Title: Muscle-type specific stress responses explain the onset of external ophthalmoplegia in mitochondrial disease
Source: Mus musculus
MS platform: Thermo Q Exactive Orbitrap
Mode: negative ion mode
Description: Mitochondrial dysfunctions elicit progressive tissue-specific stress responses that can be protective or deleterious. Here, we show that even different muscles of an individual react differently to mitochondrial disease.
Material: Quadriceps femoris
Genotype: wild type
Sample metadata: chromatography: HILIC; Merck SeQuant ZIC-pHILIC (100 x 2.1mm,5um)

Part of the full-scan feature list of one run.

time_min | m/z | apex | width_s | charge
14.86 | 60.990 | 3.4e6 | 7 | -
14.88 | 60.022 | 3.1e5 | 8 | -
14.90 | 91.029 | 5.9e5 | 74 | -
14.90 | 80.965 | 4.5e5 | 46 | -
14.90 | 117.020 | 2.6e5 | 6 | -
14.94 | 61.044 | 8.9e5 | 33 | -
14.94 | 145.098 | 8.6e5 | 6 | -
14.96 | 60.996 | 2.5e6 | 7 | -
14.98 | 143.108 | 3.7e5 | 19 | -
15.00 | 112.938 | 2.8e5 | 7 | -
15.02 | 59.025 | 4.3e5 | 39 | -
15.02 | 89.048 | 2.7e5 | 9 | -
15.04 | 145.098 | 2.0e6 | 12 | -
15.04 | 101.061 | 3.7e5 | 105 | -
15.04 | 89.028 | 3.2e5 | 8 | -
15.06 | 60.942 | 9.3e5 | 33 | -
15.10 | 89.047 | 3.9e5 | 156 | -
15.10 | 209.030 | 3.3e5 | 17 | -
15.22 | 103.041 | 4.5e5 | 36 | -
15.22 | 62.013 | 4.3e5 | 26 | -
15.26 | 101.025 | 3.1e5 | 11 | -
15.50 | 101.025 | 3.7e5 | 27 | -
15.52 | 60.981 | 3.2e6 | 8 | -
15.52 | 60.021 | 3.3e5 | 19 | -
15.56 | 61.006 | 7.7e6 | 14 | -
15.58 | 62.013 | 4.1e5 | 8 | -
15.62 | 74.025 | 2.9e5 | 14 | -
15.68 | 173.104 | 3.5e6 | 15 | 1
15.68 | 115.040 | 2.4e5 | 19 | -
15.72 | 131.083 | 3.8e5 | 18 | -
15.75 | 91.668 | 2.1e5 | 20 | -
15.77 | 114.056 | 2.8e5 | 14 | -
15.79 | 60.990 | 3.2e6 | 5 | -
15.81 | 60.981 | 8.2e6 | 7 | -
15.91 | 85.030 | 3.6e5 | 14 | -
15.91 | 80.965 | 3.4e5 | 12 | -
15.93 | 91.022 | 5.0e5 | 92 | -
15.93 | 192.023 | 2.6e5 | 15 | -
15.95 | 59.014 | 2.8e6 | 40 | -
15.97 | 59.997 | 3.6e5 | 57 | -
16.03 | 61.006 | 8.3e6 | 7 | -
16.17 | 90.972 | 3.3e5 | 19 | -
16.19 | 78.959 | 3.5e5 | 24 | -
16.19 | 85.030 | 2.6e5 | 6 | -
16.21 | 103.015 | 3.6e5 | 125 | -
16.23 | 60.981 | 7.3e6 | 5 | -
16.23 | 64.001 | 2.8e5 | 8 | -
16.23 | 89.047 | 2.6e5 | 17 | -
16.25 | 59.014 | 2.9e6 | 12 | -
16.27 | 62.013 | 3.9e5 | 22 | -
16.29 | 136.950 | 2.6e5 | 16 | -
16.35 | 59.997 | 4.4e5 | 99 | -
16.39 | 59.025 | 6.4e5 | 55 | -
16.41 | 78.959 | 3.3e5 | 24 | -
16.43 | 59.014 | 2.8e6 | 12 | -
16.43 | 74.025 | 2.9e5 | 11 | -
16.49 | 89.022 | 3.2e5 | 16 | -
16.51 | 62.013 | 2.7e5 | 6 | -
16.53 | 61.005 | 8.3e6 | 5 | -
16.55 | 80.965 | 3.7e5 | 31 | -
16.57 | 143.108 | 2.7e5 | 8 | -
16.57 | 101.025 | 2.7e5 | 49 | -
16.61 | 60.980 | 7.8e6 | 8 | -
16.61 | 61.005 | 7.4e6 | 5 | -
16.63 | 90.972 | 2.1e5 | 18 | -
16.65 | 60.021 | 3.4e5 | 90 | -
16.73 | 130.087 | 7.3e5 | 42 | -
16.73 | 136.950 | 4.0e5 | 23 | -
16.75 | 75.009 | 5.4e5 | 70 | -
16.75 | 120.972 | 2.3e5 | 8 | -
16.79 | 59.014 | 2.9e6 | 36 | -
16.83 | 71.014 | 2.5e5 | 13 | -
16.87 | 91.029 | 5.2e5 | 110 | -
16.93 | 114.056 | 2.5e5 | 8 | -
16.95 | 80.965 | 3.8e5 | 12 | -
16.95 | 103.041 | 3.2e5 | 12 | -
16.99 | 121.030 | 8.2e5 | 18 | -
16.99 | 194.946 | 2.6e5 | 6 | -
17.01 | 59.025 | 5.3e5 | 49 | -
17.01 | 91.668 | 2.0e5 | 30 | -
17.09 | 143.108 | 3.4e5 | 26 | -
17.11 | 61.044 | 9.5e5 | 42 | -
17.15 | 85.030 | 2.6e5 | 19 | -
17.19 | 90.972 | 2.3e5 | 22 | -
17.21 | 60.988 | 2.0e6 | 22 | -
17.23 | 59.014 | 2.9e6 | 22 | -
17.23 | 59.025 | 4.1e5 | 25 | -
17.35 | 143.108 | 2.9e5 | 11 | -
17.43 | 103.041 | 3.0e5 | 13 | -
17.45 | 91.022 | 4.8e5 | 102 | -
17.47 | 62.013 | 2.7e5 | 8 | -
17.49 | 60.009 | 9.5e5 | 10 | -
17.49 | 59.985 | 3.3e5 | 10 | -
17.51 | 101.025 | 3.4e5 | 17 | -
17.61 | 61.007 | 1.9e6 | 5 | -
17.63 | 60.988 | 2.1e6 | 12 | -
17.65 | 60.999 | 1.4e6 | 14 | -
17.67 | 103.040 | 3.1e5 | 19 | -
17.69 | 143.108 | 3.1e5 | 59 | -
17.69 | 136.950 | 2.5e5 | 11 | -
17.73 | 90.972 | 3.3e5 | 25 | -
17.79 | 59.997 | 3.6e5 | 24 | -
17.79 | 115.040 | 3.2e5 | 10 | -
17.81 | 59.014 | 3.1e6 | 35 | -
17.81 | 59.985 | 4.3e5 | 14 | -
17.81 | 74.025 | 2.4e5 | 16 | -
17.83 | 89.048 | 2.4e5 | 8 | -
17.89 | 61.006 | 8.1e6 | 5 | -
17.93 | 101.025 | 3.3e5 | 26 | -
18.01 | 60.996 | 3.9e6 | 5 | -
18.01 | 74.994 | 7.6e5 | 137 | -
18.03 | 60.980 | 3.5e6 | 5 | -
18.03 | 71.014 | 2.9e5 | 20 | -
18.05 | 103.041 | 3.3e5 | 19 | -
18.09 | 62.013 | 2.7e5 | 19 | -
18.11 | 59.014 | 2.6e6 | 13 | -
18.11 | 59.025 | 3.4e5 | 11 | -
18.17 | 120.973 | 3.5e5 | 8 | -
18.17 | 90.972 | 2.9e5 | 32 | -
18.17 | 89.002 | 2.7e5 | 63 | -
18.19 | 114.056 | 2.6e5 | 8 | -
18.29 | 91.029 | 4.5e5 | 18 | -
18.31 | 60.998 | 1.7e6 | 12 | -
18.31 | 60.988 | 1.5e6 | 23 | -
18.31 | 85.030 | 2.8e5 | 24 | -
18.31 | 237.124 | 2.1e5 | 13 | -
18.35 | 61.011 | 6.0e5 | 13 | -
18.39 | 60.980 | 8.2e6 | 8 | -
18.41 | 62.013 | 3.3e5 | 34 | -
18.43 | 129.056 | 5.1e5 | 16 | -
18.45 | 89.003 | 2.9e5 | 13 | -
18.45 | 91.668 | 2.1e5 | 13 | -
18.47 | 60.988 | 1.8e6 | 11 | -
18.49 | 101.025 | 3.9e5 | 38 | -
18.51 | 60.983 | 5.4e5 | 6 | -
18.51 | 136.950 | 2.3e5 | 22 | -
18.55 | 59.985 | 2.7e5 | 18 | -
18.57 | 59.014 | 2.9e6 | 25 | -
18.57 | 80.965 | 4.2e5 | 113 | -
18.61 | 59.997 | 3.2e5 | 42 | -
18.63 | 115.040 | 3.9e5 | 24 | -
18.73 | 90.972 | 2.9e5 | 11 | -
18.75 | 61.006 | 5.1e6 | 5 | -
18.75 | 103.041 | 2.6e5 | 22 | -
18.77 | 237.124 | 4.0e5 | 7 | -
18.81 | 61.005 | 4.7e6 | 5 | -
18.83 | 61.999 | 3.7e5 | 11 | -
18.85 | 59.025 | 5.4e5 | 49 | -
18.87 | 91.668 | 1.8e5 | 16 | -
18.89 | 61.007 | 3.0e6 | 7 | -
18.97 | 74.025 | 2.6e5 | 22 | -
18.99 | 121.041 | 4.6e5 | 26 | -
19.01 | 89.027 | 1.0e6 | 10 | -
19.05 | 60.979 | 2.7e6 | 6 | -
19.05 | 103.041 | 3.4e5 | 8 | -
19.05 | 62.013 | 2.6e5 | 10 | -
19.09 | 89.002 | 2.6e5 | 20 | -
19.19 | 120.972 | 3.9e5 | 30 | -
19.19 | 115.040 | 2.5e5 | 10 | -
19.21 | 61.005 | 3.6e6 | 6 | -
19.21 | 103.015 | 3.8e5 | 67 | -
19.21 | 143.108 | 2.2e5 | 12 | -
19.31 | 103.041 | 3.0e5 | 18 | -
19.33 | 89.022 | 3.3e5 | 6 | -
19.33 | 136.950 | 2.5e5 | 12 | -
19.35 | 85.030 | 2.4e5 | 10 | -
19.37 | 237.124 | 2.7e5 | 36 | -
19.41 | 59.014 | 3.0e6 | 42 | -
19.45 | 115.040 | 2.1e5 | 11 | -
19.47 | 75.009 | 4.6e5 | 87 | -
19.55 | 60.981 | 5.6e6 | 11 | -
19.55 | 59.014 | 3.0e6 | 11 | -
19.55 | 59.997 | 2.3e5 | 8 | -
19.65 | 61.019 | 4.4e5 | 17 | -
19.65 | 89.002 | 2.9e5 | 93 | -
19.67 | 59.014 | 2.6e6 | 6 | -
19.71 | 94.993 | 1.3e6 | 126 | -
19.71 | 91.029 | 3.9e5 | 60 | -
19.79 | 85.030 | 2.7e5 | 24 | -
19.83 | 59.014 | 3.1e6 | 8 | -
19.83 | 101.025 | 3.4e5 | 7 | -
19.91 | 143.108 | 3.9e5 | 32 | -
19.93 | 60.990 | 2.2e6 | 10 | -
19.97 | 116.072 | 5.1e5 | 41 | -
20.03 | 237.125 | 2.9e5 | 10 | -
20.03 | 85.030 | 2.1e5 | 7 | -
20.05 | 103.041 | 3.6e5 | 16 | -
20.07 | 101.025 | 3.5e5 | 39 | -
20.17 | 59.014 | 3.3e6 | 23 | -
20.17 | 80.965 | 3.8e5 | 71 | -
20.17 | 172.971 | 2.6e5 | 10 | -
20.21 | 85.030 | 3.3e5 | 17 | -
20.21 | 120.973 | 2.9e5 | 18 | -
20.23 | 61.006 | 4.9e6 | 6 | -
20.27 | 60.980 | 4.0e6 | 8 | -
20.29 | 61.005 | 8.3e6 | 12 | -
20.29 | 59.014 | 3.0e6 | 13 | -
20.29 | 115.040 | 3.6e5 | 38 | -
20.31 | 60.989 | 2.0e6 | 6 | -
20.35 | 89.047 | 3.0e5 | 66 | -
20.35 | 74.025 | 2.7e5 | 13 | -
20.41 | 121.041 | 5.3e5 | 55 | -
20.45 | 61.006 | 8.2e6 | 12 | -
20.45 | 61.007 | 1.5e6 | 5 | -
20.45 | 59.025 | 4.6e5 | 24 | -
20.47 | 60.997 | 2.1e6 | 14 | -
20.51 | 59.014 | 3.3e6 | 10 | -
20.53 | 91.669 | 2.1e5 | 8 | -
20.55 | 89.028 | 2.3e5 | 8 | -
20.76 | 239.060 | 3.5e5 | 11 | -
20.80 | 59.014 | 3.7e6 | 13 | -
20.80 | 61.988 | 3.3e6 | 26 | -
20.80 | 103.015 | 4.9e5 | 34 | -
20.85 | 112.052 | 1.8e6 | 126 | -
20.85 | 59.025 | 6.0e5 | 13 | -
20.85 | 85.030 | 4.3e5 | 23 | -
20.87 | 91.029 | 3.6e5 | 11 | -
20.89 | 59.985 | 4.6e5 | 82 | -
20.89 | 101.025 | 3.3e5 | 10 | -
20.93 | 144.975 | 2.3e5 | 10 | -
20.97 | 75.009 | 4.7e5 | 33 | -
20.97 | 101.061 | 4.1e5 | 39 | -
21.01 | 60.987 | 1.4e6 | 6 | -
21.09 | 89.047 | 2.4e5 | 6 | -
21.19 | 100.986 | 1.3e6 | 65 | -
21.23 | 60.981 | 8.0e6 | 8 | -
21.25 | 60.990 | 5.5e6 | 6 | -
21.25 | 256.236 | 3.2e5 | 12 | -
21.31 | 59.014 | 3.5e6 | 11 | -
21.33 | 61.056 | 5.2e5 | 104 | -
21.33 | 91.669 | 2.7e5 | 13 | -
21.37 | 60.996 | 2.2e6 | 12 | -
21.39 | 61.007 | 3.4e6 | 7 | -
21.41 | 60.942 | 1.2e6 | 24 | -
21.41 | 135.945 | 8.3e5 | 48 | -
21.41 | 80.012 | 3.3e5 | 36 | -
21.43 | 60.981 | 7.4e6 | 6 | -
21.43 | 60.997 | 2.4e6 | 8 | -
21.45 | 60.988 | 1.4e6 | 22 | -
21.45 | 80.965 | 5.3e5 | 132 | -
21.47 | 59.996 | 5.5e5 | 42 | -
21.47 | 239.060 | 3.8e5 | 35 | -
21.49 | 98.950 | 9.2e5 | 22 | -
21.55 | 85.030 | 4.8e5 | 39 | -
21.57 | 129.056 | 5.0e5 | 41 | -
21.61 | 227.202 | 2.5e5 | 6 | -
21.63 | 103.015 | 2.8e5 | 18 | -
21.65 | 59.014 | 3.6e6 | 47 | -
21.65 | 237.124 | 4.7e5 | 53 | -
21.65 | 116.072 | 3.7e5 | 6 | -
21.67 | 137.941 | 4.0e5 | 33 | -
21.73 | 87.045 | 2.7e5 | 6 | -
21.79 | 60.942 | 1.2e6 | 48 | -
21.79 | 60.011 | 7.3e5 | 10 | -
21.79 | 135.971 | 2.7e5 | 8 | -
21.81 | 62.013 | 5.7e5 | 145 | -
21.87 | 239.059 | 3.3e5 | 8 | -
21.91 | 60.998 | 2.6e6 | 13 | -
21.91 | 59.997 | 6.8e5 | 35 | -
21.95 | 144.975 | 3.0e5 | 17 | -
21.97 | 60.988 | 2.7e6 | 22 | -
21.97 | 60.022 | 5.8e5 | 14 | -
21.97 | 101.061 | 5.3e5 | 29 | -
21.97 | 121.041 | 4.0e5 | 13 | -
21.99 | 188.939 | 2.6e5 | 8 | -
22.01 | 137.941 | 5.2e5 | 8 | -
22.03 | 59.025 | 3.3e5 | 11 | -
22.07 | 256.236 | 3.8e5 | 10 | -
22.09 | 60.999 | 1.6e6 | 6 | -
22.09 | 80.012 | 5.3e5 | 35 | -
22.15 | 60.010 | 1.4e6 | 4 | -
22.17 | 61.002 | 6.8e5 | 10 | -
22.17 | 60.955 | 5.3e5 | 92 | -
22.20 | 103.015 | 3.1e5 | 22 | -
22.30 | 59.997 | 5.7e5 | 25 | -
22.32 | 61.012 | 1.0e6 | 12 | -
22.32 | 61.044 | 9.1e5 | 19 | -
22.32 | 60.930 | 4.5e5 | 47 | -
22.32 | 85.030 | 4.3e5 | 47 | -
22.40 | 188.939 | 3.0e5 | 6 | -
22.48 | 135.971 | 4.5e5 | 44 | -
22.52 | 143.108 | 4.6e5 | 21 | -
22.58 | 166.957 | 2.0e5 | 10 | -
22.62 | 60.980 | 3.5e6 | 6 | -
22.64 | 60.010 | 7.8e5 | 11 | -
22.68 | 59.014 | 3.4e6 | 54 | -
22.76 | 60.981 | 7.7e6 | 7 | -
22.78 | 75.009 | 3.8e5 | 29 | -
22.80 | 60.008 | 1.4e6 | 12 | -
22.80 | 122.968 | 3.6e5 | 15 | -
22.82 | 154.087 | 2.8e5 | 7 | -
22.88 | 169.098 | 2.6e5 | 16 | -
22.90 | 61.006 | 7.4e6 | 10 | -
22.90 | 60.988 | 1.7e6 | 9 | -
22.90 | 96.970 | 3.6e5 | 11 | -
22.90 | 116.072 | 3.5e5 | 13 | -
22.94 | 166.958 | 2.8e5 | 10 | -
23.02 | 91.040 | 4.7e5 | 38 | -
23.06 | 96.970 | 3.1e5 | 24 | -
23.12 | 61.006 | 7.8e6 | 8 | -
23.12 | 283.264 | 5.6e5 | 48 | -
23.12 | 59.025 | 2.8e5 | 27 | -
23.16 | 60.991 | 7.5e6 | 6 | -
23.16 | 60.990 | 3.6e6 | 5 | -
23.16 | 87.045 | 2.9e5 | 10 | -
23.18 | 101.061 | 3.8e5 | 7 | -
23.18 | 256.236 | 3.5e5 | 21 | -
23.20 | 135.971 | 2.5e5 | 10 | -
23.22 | 56.996 | 8.9e5 | 51 | -
23.22 | 80.965 | 4.3e5 | 15 | -
23.26 | 228.932 | 2.5e5 | 6 | -
23.30 | 143.108 | 3.6e5 | 14 | -
23.34 | 59.025 | 3.3e5 | 22 | -
23.36 | 80.012 | 8.1e5 | 54 | -
23.49 | 60.998 | 2.2e6 | 10 | -
23.49 | 184.968 | 3.1e5 | 13 | -
23.71 | 59.014 | 2.9e6 | 15 | -
23.81 | 116.072 | 3.0e5 | 8 | -
